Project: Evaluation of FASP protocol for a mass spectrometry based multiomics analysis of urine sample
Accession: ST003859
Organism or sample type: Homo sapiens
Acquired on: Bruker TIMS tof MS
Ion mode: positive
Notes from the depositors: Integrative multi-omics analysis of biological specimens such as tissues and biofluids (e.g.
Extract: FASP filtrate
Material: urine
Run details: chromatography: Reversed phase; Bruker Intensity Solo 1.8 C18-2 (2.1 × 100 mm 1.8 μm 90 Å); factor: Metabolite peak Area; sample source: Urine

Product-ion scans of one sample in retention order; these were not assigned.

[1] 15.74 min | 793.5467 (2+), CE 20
184.070 (100), 146.978 (60), 808.567 (41), 806.553 (39), 780.541 (35), 781.544 (25), 807.561 (20), 597.481 (16), 355.298 (11), 576.494 (11), 598.476 (11), 797.513 (11), 808.623 (10), 721.478 (10), 747.481 (10), 784.573 (10), 575.495 (10), 796.512 (9), 104.107 (9), 613.464 (9), 782.551 (8), 787.719 (8)

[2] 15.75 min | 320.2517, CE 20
320.251 (100), 250.924 (36), 93.129 (9), 103.128 (9), 168.027 (9), 180.117 (9), 271.890 (9), 314.803 (9)

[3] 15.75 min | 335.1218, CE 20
62.990 (100), 91.051 (92), 275.121 (90), 57.939 (82), 63.061 (23), 143.089 (23), 192.869 (23), 234.875 (23), 252.930 (23), 282.720 (23)

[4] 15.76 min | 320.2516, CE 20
320.250 (100), 41.038 (68), 142.989 (32), 90.041 (26), 92.007 (14), 121.007 (14), 172.946 (14), 302.090 (14)

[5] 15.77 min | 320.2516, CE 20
247.125 (100), 320.251 (98), 184.071 (90), 196.129 (86), 43.983 (24), 304.227 (20), 90.071 (18), 196.787 (18), 234.044 (18), 240.882 (18), 276.931 (18), 279.284 (18)

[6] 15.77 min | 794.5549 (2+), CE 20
184.071 (100), 146.980 (76), 808.571 (32), 781.544 (32), 806.560 (32), 597.475 (29), 780.540 (25), 796.516 (24), 792.576 (19), 810.582 (19), 69.070 (18), 575.499 (17), 783.575 (17), 721.462 (15), 99.106 (13), 782.554 (13), 148.984 (12), 797.572 (12), 824.555 (12), 67.053 (11), 86.093 (11), 813.683 (11)

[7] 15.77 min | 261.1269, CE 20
261.128 (100), 99.018 (13), 168.213 (13), 171.013 (13), 182.925 (13), 183.947 (13), 211.823 (13), 224.747 (13)

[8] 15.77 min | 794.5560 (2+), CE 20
184.071 (100), 780.542 (43), 807.559 (40), 781.543 (37), 806.555 (34), 146.981 (33), 796.524 (31), 597.477 (19), 808.575 (19), 137.130 (18), 623.497 (13), 711.533 (11), 466.235 (11), 599.485 (11), 604.529 (10), 109.101 (10), 625.509 (10), 835.668 (9), 93.069 (9), 166.124 (8), 796.615 (8), 784.562 (8)

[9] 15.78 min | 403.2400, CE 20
184.070 (100), 325.096 (46), 403.238 (46), 60.079 (43), 252.870 (36), 163.025 (33), 324.155 (33), 278.282 (19), 48.916 (9), 58.903 (9), 101.855 (9), 135.883 (9), 152.988 (9), 185.947 (9), 195.895 (9), 222.922 (9), 319.174 (9), 366.958 (9)

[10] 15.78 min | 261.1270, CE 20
261.127 (100), 42.033 (36), 141.963 (26), 45.064 (6), 88.990 (6), 111.877 (6), 156.086 (6), 158.179 (6)

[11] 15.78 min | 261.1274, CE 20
261.129 (100), 151.110 (13), 121.012 (11), 200.767 (9), 135.028 (9), 252.017 (7), 101.852 (2), 235.123 (2), 235.960 (2), 259.051 (2)

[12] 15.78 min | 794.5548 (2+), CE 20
184.071 (100), 780.542 (50), 796.516 (35), 146.979 (25), 808.575 (25), 806.556 (23), 782.555 (17), 796.598 (15), 781.540 (15), 603.523 (14), 597.477 (10), 792.566 (9), 575.493 (8), 625.507 (8), 57.070 (7), 162.955 (6), 807.564 (6), 203.177 (6), 492.247 (6), 721.464 (6), 760.578 (6), 273.257 (5)

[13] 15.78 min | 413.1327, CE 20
43.053 (100), 40.969 (97), 201.161 (86), 142.936 (83), 237.181 (71), 67.053 (69), 173.130 (65), 339.262 (60), 118.917 (49), 125.017 (35), 271.199 (34), 164.132 (14), 203.256 (14), 239.073 (14), 239.204 (14), 259.228 (14), 270.999 (14), 302.087 (14), 305.305 (14), 327.705 (14), 361.678 (14), 369.854 (14)

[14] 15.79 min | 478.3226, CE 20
478.327 (100), 124.995 (59), 337.197 (52), 278.004 (50), 371.155 (45), 41.818 (14), 43.028 (14), 58.557 (14), 67.642 (14), 68.805 (14), 70.260 (14), 124.402 (14), 133.274 (14), 145.811 (14), 152.719 (14), 177.741 (14), 218.816 (14), 257.051 (14), 271.916 (14), 320.794 (14), 328.579 (14), 375.117 (14)

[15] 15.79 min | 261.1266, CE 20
261.129 (100), 43.054 (60), 137.097 (43), 139.177 (11), 248.020 (11)

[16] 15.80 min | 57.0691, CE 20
47.703 (100)

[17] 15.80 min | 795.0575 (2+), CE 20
184.072 (100), 780.538 (41), 797.520 (35), 146.980 (31), 781.540 (22), 759.564 (19), 808.565 (19), 796.636 (17), 597.480 (17), 806.558 (15), 782.546 (14), 626.581 (14), 797.575 (14), 601.508 (13), 807.560 (12), 809.572 (12), 1097.866 (12), 835.654 (12), 758.567 (12), 240.241 (11), 796.610 (10), 798.549 (10)

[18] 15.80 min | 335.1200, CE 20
71.084 (100), 317.229 (82), 155.004 (77), 165.053 (77), 240.229 (77), 74.030 (72), 98.981 (42), 154.121 (37), 335.121 (28), 103.886 (15), 211.000 (15), 237.210 (15), 249.217 (15), 327.859 (15)

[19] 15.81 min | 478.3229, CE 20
478.321 (100), 444.281 (34), 61.037 (30), 261.036 (29), 199.001 (26), 45.034 (5), 123.035 (5), 150.005 (5), 238.218 (5), 399.673 (5)

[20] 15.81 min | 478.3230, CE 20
44.050 (100), 86.091 (67), 124.934 (62), 166.061 (62), 124.997 (56), 478.323 (45), 379.670 (16), 40.894 (14), 41.702 (14), 48.637 (14), 62.481 (14), 76.817 (14), 89.656 (14), 100.177 (14), 121.422 (14), 131.744 (14), 153.673 (14), 288.655 (14), 305.948 (14), 328.081 (14), 342.056 (14), 363.953 (14)

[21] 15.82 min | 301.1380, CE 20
242.245 (100), 129.068 (40), 301.141 (26), 46.016 (21), 69.981 (21), 95.855 (21), 103.118 (21), 125.953 (21), 126.874 (21), 195.812 (21), 227.835 (21), 252.296 (21), 259.314 (21), 276.183 (21)

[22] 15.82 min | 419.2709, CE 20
419.271 (100), 86.095 (16), 215.903 (10), 326.026 (9), 127.034 (9), 216.920 (9), 130.082 (8), 60.078 (8), 163.019 (8), 67.052 (7), 40.961 (7), 235.026 (7), 360.317 (6), 149.023 (6), 416.244 (5), 343.218 (4), 119.089 (2), 206.780 (2), 284.273 (2), 318.865 (2), 367.151 (2), 372.076 (2)

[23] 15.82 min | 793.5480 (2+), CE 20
184.072 (100), 780.540 (61), 806.551 (39), 808.572 (38), 146.979 (35), 796.518 (33), 781.540 (33), 606.547 (23), 86.096 (20), 809.644 (19), 597.482 (17), 783.560 (15), 795.806 (14), 809.576 (13), 625.502 (12), 782.550 (12), 502.328 (11), 722.464 (11), 796.609 (11), 796.581 (11), 467.252 (10), 649.505 (10)

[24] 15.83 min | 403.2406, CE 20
403.240 (100), 184.070 (42), 154.156 (38), 287.134 (23), 197.974 (20), 324.150 (19), 278.282 (17), 399.340 (11), 99.998 (5), 201.128 (5), 208.887 (5), 312.849 (5), 312.999 (5), 384.382 (5), 398.135 (5)

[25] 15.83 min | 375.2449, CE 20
375.246 (100), 55.053 (15), 189.864 (7), 66.078 (2), 94.112 (2), 230.213 (2), 255.808 (2), 261.160 (2), 275.791 (2), 281.245 (2)

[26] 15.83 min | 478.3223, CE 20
311.075 (100), 478.320 (91), 312.290 (80), 155.005 (78), 266.249 (68), 164.918 (52), 297.214 (52), 69.071 (35), 337.264 (29), 338.746 (26), 369.349 (26), 337.154 (17), 58.069 (14), 113.931 (14), 123.148 (14), 133.020 (14), 200.059 (14), 208.887 (14), 227.228 (14), 302.740 (14), 305.042 (14), 309.372 (14)

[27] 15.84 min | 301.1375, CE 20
301.139 (100), 70.889 (14), 43.959 (12), 107.985 (12), 200.155 (12), 261.892 (12)

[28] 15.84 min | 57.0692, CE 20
43.139 (100)

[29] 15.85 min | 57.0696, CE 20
43.727 (100)

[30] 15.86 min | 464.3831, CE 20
464.384 (100), 124.997 (11), 294.233 (9), 385.282 (9), 272.206 (8), 405.084 (8), 292.268 (7), 310.303 (6), 288.154 (6), 90.994 (2), 146.100 (2), 174.073 (2), 176.090 (2), 201.985 (2), 217.798 (2), 236.869 (2), 249.930 (2), 288.092 (2), 417.707 (2), 418.768 (2), 421.010 (2), 450.828 (2)

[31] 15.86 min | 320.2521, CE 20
320.251 (100), 54.999 (50), 96.088 (39), 72.055 (6), 99.935 (6), 132.973 (6), 137.869 (6), 153.050 (6), 163.939 (6), 197.142 (6), 243.820 (6), 303.205 (6), 314.371 (6)

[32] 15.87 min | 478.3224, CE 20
43.055 (100), 261.216 (43), 136.048 (38), 142.937 (36), 164.927 (27), 200.858 (18), 461.192 (18), 129.048 (8), 57.891 (8), 108.977 (8), 114.954 (8), 127.830 (8), 129.860 (8), 174.122 (8), 283.842 (8), 303.709 (8), 449.121 (8), 451.042 (8)

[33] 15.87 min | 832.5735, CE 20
832.566 (100), 184.071 (83), 652.597 (79), 649.505 (69), 146.980 (53), 651.580 (39), 650.571 (34), 575.491 (32), 830.554 (31), 526.315 (23), 780.542 (22), 800.581 (21), 649.578 (20), 381.009 (17), 813.495 (16), 307.153 (15), 653.590 (15), 354.889 (14), 597.474 (14), 722.467 (14), 788.526 (14), 822.516 (14)

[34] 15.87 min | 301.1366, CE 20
301.133 (100), 183.110 (27), 43.923 (14), 52.990 (14), 140.093 (14), 189.977 (14), 204.859 (14), 235.046 (14)

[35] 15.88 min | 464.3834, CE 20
464.384 (100), 277.046 (9), 124.997 (9), 110.072 (8), 57.070 (8), 395.305 (7), 104.104 (6), 252.024 (5), 367.313 (4), 252.131 (3), 335.288 (3), 272.992 (3), 405.090 (3), 136.994 (1), 169.901 (1), 187.115 (1), 197.025 (1), 208.982 (1), 247.862 (1), 405.292 (1)

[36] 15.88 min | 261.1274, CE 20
261.125 (100), 165.067 (29), 43.022 (7), 86.886 (7), 125.884 (7), 151.874 (7), 205.196 (7), 236.823 (7)

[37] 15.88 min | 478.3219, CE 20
265.007 (100), 187.023 (60), 140.959 (56), 413.127 (29), 463.214 (29), 62.056 (12), 68.088 (12), 106.125 (12), 140.009 (12), 201.895 (12), 216.862 (12), 217.163 (12), 241.021 (12), 260.206 (12), 267.291 (12), 321.357 (12), 382.339 (12), 393.931 (12), 468.777 (12)

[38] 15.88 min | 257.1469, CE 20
57.070 (100)

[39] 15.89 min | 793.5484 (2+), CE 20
780.538 (100), 146.978 (89), 184.070 (71), 806.554 (57), 808.580 (29), 809.577 (29), 796.514 (29), 606.543 (24), 795.606 (20), 758.557 (19), 86.096 (19), 781.543 (19), 597.478 (18), 600.506 (16), 796.583 (16), 807.555 (16), 809.603 (16), 782.556 (16), 807.613 (16), 737.452 (15), 625.504 (14), 575.497 (14)

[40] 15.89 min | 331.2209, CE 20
331.223 (100), 139.003 (27), 107.136 (4), 178.950 (4), 202.987 (4), 263.079 (4), 269.950 (4), 316.842 (4)

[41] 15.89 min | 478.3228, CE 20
478.324 (100), 311.313 (76), 365.301 (68), 401.262 (56), 297.235 (55), 69.071 (39), 378.136 (39), 46.000 (16), 64.081 (15), 128.927 (15), 149.893 (15), 231.101 (15), 244.169 (15), 284.006 (15), 321.081 (15), 358.219 (15), 363.210 (15), 443.271 (15), 447.268 (15)

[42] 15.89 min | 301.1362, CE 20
301.137 (100), 59.029 (37), 256.261 (33), 160.020 (27), 282.273 (25), 171.000 (10), 115.930 (6), 135.874 (6), 154.801 (6), 245.071 (6), 271.336 (6), 272.020 (6), 284.329 (6), 299.299 (6)

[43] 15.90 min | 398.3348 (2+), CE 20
184.072 (100), 262.248 (94), 45.033 (72), 264.263 (65), 57.069 (57), 43.053 (30), 86.095 (26), 60.081 (21), 73.028 (20), 166.059 (20), 104.104 (19), 67.040 (18), 300.227 (17), 85.101 (17), 612.601 (17), 41.038 (15), 95.084 (15), 124.997 (15), 145.100 (15), 61.040 (14), 263.258 (14), 71.087 (13)

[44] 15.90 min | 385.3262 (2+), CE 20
184.071 (100), 43.054 (54), 124.997 (30), 60.079 (29), 57.069 (27), 262.249 (26), 237.238 (23), 265.268 (23), 431.318 (23), 156.083 (22), 264.267 (19), 363.237 (15), 322.185 (12), 265.944 (11), 264.942 (7), 48.894 (5), 49.626 (5), 57.429 (5), 81.246 (5), 83.497 (5), 127.918 (5), 136.076 (5)

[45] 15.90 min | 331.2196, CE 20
331.217 (100), 117.068 (44), 133.013 (41), 75.039 (33), 233.050 (32), 210.072 (20), 52.035 (7), 122.071 (7), 146.815 (7), 155.094 (7), 262.977 (7), 268.233 (7), 290.211 (7), 299.158 (7), 305.069 (7), 327.750 (7)

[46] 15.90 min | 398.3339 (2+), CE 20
184.071 (100), 264.265 (76), 45.033 (54), 61.038 (33), 71.086 (32), 117.068 (28), 161.132 (28), 86.096 (27), 46.037 (26), 43.054 (26), 57.068 (25), 262.249 (23), 42.033 (23), 56.056 (22), 165.086 (20), 55.052 (19), 389.356 (19), 62.035 (16), 316.090 (16), 70.072 (16), 121.063 (15), 227.128 (15)

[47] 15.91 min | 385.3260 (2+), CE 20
43.054 (100), 41.038 (84), 125.000 (84), 58.063 (62), 44.049 (59), 60.080 (53), 264.268 (51), 81.069 (41), 167.141 (41), 185.075 (38), 262.248 (33), 57.068 (32), 86.095 (29), 236.231 (28), 208.204 (26), 184.071 (25), 208.125 (20), 58.096 (17), 47.564 (9), 50.467 (9), 52.898 (9), 70.429 (9)

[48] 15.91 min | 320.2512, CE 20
320.250 (100), 67.053 (71), 172.862 (45), 123.117 (43), 165.999 (39), 184.888 (33), 80.983 (10), 83.112 (10), 156.841 (10), 183.953 (10), 244.941 (10), 253.320 (10), 253.831 (10)

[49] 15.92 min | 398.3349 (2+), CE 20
45.033 (100), 184.072 (97), 124.998 (82), 57.069 (76), 264.268 (45), 262.251 (42), 285.180 (38), 265.268 (37), 81.056 (34), 43.054 (32), 69.069 (31), 73.027 (31), 82.064 (31), 89.057 (28), 138.113 (28), 44.051 (27), 183.100 (24), 86.095 (22), 58.072 (21), 166.094 (20), 46.037 (19), 140.994 (18)

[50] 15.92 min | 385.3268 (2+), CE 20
264.265 (100), 184.069 (78), 55.059 (50), 57.070 (47), 86.094 (46), 265.273 (43), 43.055 (38), 41.038 (36), 320.194 (28), 45.035 (27), 60.080 (25), 430.299 (21), 237.234 (20), 273.217 (18), 187.014 (7), 40.112 (6), 41.743 (6), 66.479 (6), 74.585 (6), 82.880 (6), 83.078 (6), 138.999 (6)

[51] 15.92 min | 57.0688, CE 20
44.900 (100), 47.065 (100), 48.392 (100), 55.417 (100)

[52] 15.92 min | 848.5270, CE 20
780.542 (100), 146.979 (82), 597.476 (80), 184.070 (69), 848.527 (51), 598.481 (50), 722.470 (38), 781.544 (37), 599.485 (36), 721.477 (28), 782.551 (26), 577.503 (22), 792.508 (21), 749.498 (21), 638.560 (20), 615.245 (20), 578.518 (17), 415.218 (17), 712.535 (17), 374.964 (16), 791.416 (16), 825.562 (16)

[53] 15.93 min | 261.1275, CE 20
261.128 (100), 120.010 (8), 139.153 (8), 197.820 (8), 224.259 (8), 228.932 (8)

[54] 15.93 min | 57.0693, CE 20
48.193 (100)

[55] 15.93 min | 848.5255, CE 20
780.541 (100), 597.478 (93), 146.982 (63), 848.528 (46), 598.481 (38), 721.469 (32), 575.497 (30), 576.496 (24), 722.470 (22), 577.508 (19), 789.492 (18), 745.429 (17), 647.495 (15), 803.069 (15), 478.320 (14), 620.417 (14), 667.519 (14), 668.575 (14), 725.494 (13), 263.236 (12), 69.070 (12), 339.283 (12)

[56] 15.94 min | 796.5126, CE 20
184.071 (100), 796.518 (27), 780.536 (16), 781.549 (15), 146.980 (14), 185.074 (9), 86.094 (9), 782.553 (9), 784.573 (9), 577.496 (7), 737.433 (7), 751.572 (7), 759.564 (6), 794.606 (6), 776.146 (6), 148.984 (6), 598.479 (6), 721.463 (6), 601.512 (5), 597.476 (5), 279.269 (5), 286.983 (5)

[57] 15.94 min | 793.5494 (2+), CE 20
184.071 (100), 796.512 (60), 146.979 (59), 780.544 (56), 808.571 (53), 781.540 (40), 807.559 (37), 782.551 (34), 185.073 (31), 806.556 (29), 598.476 (22), 721.472 (19), 575.493 (18), 805.203 (16), 745.468 (15), 809.575 (15), 97.099 (15), 787.145 (15), 240.155 (14), 626.503 (14), 783.552 (13), 208.175 (13)

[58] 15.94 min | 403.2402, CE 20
184.071 (100), 403.240 (50), 55.053 (42), 53.037 (27), 330.228 (27), 130.062 (21), 179.068 (15), 264.270 (14), 289.080 (11), 66.941 (5), 79.880 (5), 123.115 (5), 147.013 (5), 227.835 (5), 245.866 (5), 254.718 (5), 289.013 (5), 296.240 (5), 355.126 (5), 356.128 (5), 371.961 (5)

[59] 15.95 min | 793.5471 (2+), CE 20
184.071 (100), 780.541 (50), 796.514 (48), 146.979 (42), 808.567 (28), 807.558 (26), 806.554 (24), 782.555 (24), 575.499 (17), 606.547 (17), 783.551 (16), 185.072 (14), 795.585 (14), 809.590 (13), 577.502 (13), 613.477 (12), 626.573 (11), 86.095 (10), 71.085 (10), 162.954 (10), 148.069 (9), 176.149 (9)

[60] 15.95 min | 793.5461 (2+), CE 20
184.072 (100), 146.979 (69), 780.542 (68), 808.572 (46), 575.495 (32), 781.542 (30), 796.518 (27), 806.554 (23), 807.557 (22), 721.466 (19), 86.095 (17), 782.558 (16), 796.612 (15), 808.544 (15), 597.476 (14), 624.494 (14), 625.515 (14), 796.570 (14), 576.501 (14), 185.073 (13), 804.536 (12), 761.585 (12)

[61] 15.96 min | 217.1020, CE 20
138.957 (100), 55.044 (90), 69.793 (90), 80.260 (90), 82.620 (90), 85.151 (90), 92.199 (90), 104.491 (90), 105.152 (90), 154.734 (90)

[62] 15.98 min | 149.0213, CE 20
52.999 (100), 49.917 (27), 73.022 (27), 100.905 (27)

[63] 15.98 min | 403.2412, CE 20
403.238 (100), 184.071 (48), 41.038 (24), 124.998 (24), 186.077 (23), 312.296 (21), 146.978 (15), 338.078 (11), 322.135 (10), 115.092 (4), 159.066 (4), 189.860 (4), 196.871 (4), 352.365 (4)
